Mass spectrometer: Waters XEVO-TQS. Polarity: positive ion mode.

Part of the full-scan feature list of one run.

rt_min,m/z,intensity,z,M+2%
7.05,627.933,1.3e8,-,-
7.05,627.997,1.3e8,-,-
7.05,584.014,1.3e8,-,-
7.05,584.462,1.3e8,-,-
7.05,584.206,1.3e8,-,-
7.05,628.830,1.3e8,-,-
7.05,628.894,1.3e8,-,-
7.05,584.270,1.3e8,-,-
7.05,628.766,1.3e8,-,-
7.05,583.950,1.2e8,-,-
7.05,629.022,1.2e8,-,-
7.05,584.526,1.2e8,-,-
7.05,584.590,1.2e8,-,-
7.05,673.453,1.2e8,-,-
7.05,629.086,1.2e8,-,-
7.05,584.974,1.1e8,-,-
7.05,673.389,1.1e8,-,-
7.05,584.846,1.1e8,-,-
7.05,673.517,1.1e8,-,-
7.05,584.782,1.1e8,-,-
7.05,629.150,1.1e8,-,-
7.05,584.654,1.1e8,-,-
7.05,627.870,1.0e8,-,-
7.05,584.718,1.0e8,-,-
7.05,583.886,9.7e7,-,-
7.09,361.331,1.3e8,-,-
7.09,361.202,1.3e8,-,-
7.12,145.341,9.6e7,-,-
7.19,361.266,1.3e8,-,-
7.22,358.449,1.3e8,-,-
7.26,359.538,1.3e8,-,-
7.26,361.395,1.3e8,-,-
7.26,360.434,1.3e8,-,-
7.26,590.288,1.3e8,-,-
7.26,590.352,1.3e8,-,-
7.26,590.160,1.3e8,-,-
7.26,590.416,1.2e8,-,-
7.26,634.464,1.2e8,-,-
7.26,590.480,1.2e8,-,-
7.26,590.224,1.2e8,-,-
